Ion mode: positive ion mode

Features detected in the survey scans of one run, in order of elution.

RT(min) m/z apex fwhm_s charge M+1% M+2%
17.51 647.628 7.9e1 7 - - -
17.51 560.510 5.3e1 5 - - -
17.51 546.498 4.5e1 8 - - -
17.51 587.533 4.4e1 6 - - -
17.51 599.526 4.1e1 5 - - -
17.51 765.540 3.0e1 4 - - -
17.51 429.325 2.8e1 4 - - -
17.51 476.426 1.7e1 8 - - -
17.52 600.551 7.1e1 8 - - -
17.52 659.620 6.9e1 21 - - -
17.52 563.528 6.9e1 20 - - -
17.52 675.651 6.0e1 5 - - -
17.52 736.701 5.2e1 4 - - -
17.52 385.295 3.9e1 10 - - -
17.52 511.507 3.3e1 6 - - -
17.52 484.484 3.0e1 6 - - -
17.52 751.721 2.5e1 6 - - -
17.52 466.432 2.4e1 6 - - -
17.53 540.548 7.4e1 23 - - -
17.53 666.671 6.9e1 6 - - -
17.53 643.589 5.8e1 11 - - -
17.53 524.521 5.3e1 6 - - -
17.53 712.669 4.5e1 3 - - -
17.53 539.539 3.9e1 8 - - -
17.53 557.462 3.8e1 7 - - -
17.53 739.703 2.9e1 6 - - -
17.53 482.458 2.5e1 3 - - -
17.53 479.436 2.1e1 5 - - -
17.54 609.608 7.9e1 9 - - -
17.54 607.594 7.7e1 9 - - -
17.54 686.650 7.0e1 6 - - -
17.54 724.685 4.7e1 4 - - -
17.54 559.495 4.2e1 10 - - -
17.54 531.436 3.1e1 4 - - -
17.54 542.459 2.9e1 6 - - -
17.54 745.668 2.7e1 3 - - -
17.55 702.680 7.9e1 12 - - -
17.55 536.519 7.7e1 47 - - -
17.55 603.565 7.0e1 19 - - -
17.55 496.477 4.2e1 5 - - -
17.55 506.469 3.3e1 6 - - -
17.55 517.436 3.2e1 3 - - -
17.55 617.572 6.5e1 12 - - -
17.55 182.191 6.0e1 15 - - -
17.55 534.497 5.8e1 4 - - -
17.55 718.708 5.8e1 5 - - -
17.55 751.531 5.0e1 5 - - -
17.55 575.532 4.6e1 2 - - -
17.55 726.675 4.6e1 5 - - -
17.55 571.496 4.1e1 3 - - -
17.55 507.465 2.9e1 4 - - -
17.55 774.777 2.5e1 5 - - -
17.55 406.334 2.5e1 5 - - -
17.56 694.695 6.6e1 6 - - -
17.56 612.639 3.4e1 6 - - -
17.56 371.281 2.9e1 9 - - -
17.57 543.467 2.9e1 6 - - -
17.57 484.498 1.9e1 4 - - -
17.58 649.643 6.6e1 3 - - -
17.58 645.598 6.2e1 4 - - -
17.58 764.558 4.1e1 4 - - -
17.58 733.717 2.6e1 6 - - -
17.59 102.129 6.5e1 8 - - -
17.60 637.640 6.4e1 6 - - -
17.60 401.297 5.4e1 9 - - -
17.60 128.146 4.8e1 3 - - -
17.61 783.188 7.1e1 4 - - -
17.61 797.165 6.5e1 4 - - -
17.61 696.665 5.7e1 4 - - -
17.61 586.532 4.5e1 6 - - -
17.61 116.109 4.1e1 5 - - -
17.61 145.987 3.1e1 4 - - -
17.61 265.966 6.5e1 3 - - -
17.61 141.139 5.8e1 5 - - -
17.61 798.172 5.8e1 4 1 75 -
17.61 651.664 5.4e1 4 - - -
17.61 511.519 3.2e1 4 - - -
17.61 118.124 1.8e1 4 - - -
17.62 673.634 6.3e1 7 - - -
17.62 702.668 6.1e1 7 - - -
17.62 707.653 3.7e1 6 - - -
17.62 545.471 3.6e1 6 - - -
17.62 413.277 3.4e1 9 - - -
17.63 694.680 7.8e1 6 - - -
17.63 660.629 7.7e1 4 - - -
17.63 659.617 7.4e1 9 - - -
17.63 535.504 4.2e1 7 - - -
17.63 129.989 3.7e1 15 - - -
17.63 531.457 3.4e1 5 - - -
17.64 621.604 7.7e1 7 - - -
17.64 521.489 3.2e1 5 - - -
17.64 498.499 2.7e1 6 - - -
17.64 339.354 2.5e1 5 - - -
17.64 394.345 1.7e1 5 - - -
17.65 716.688 6.7e1 5 - - -
17.65 718.690 6.4e1 7 - - -
17.65 430.914 4.7e1 7 - - -
17.65 585.511 4.6e1 5 - - -
17.65 362.930 3.9e1 6 - - -
17.65 764.736 3.2e1 6 - - -
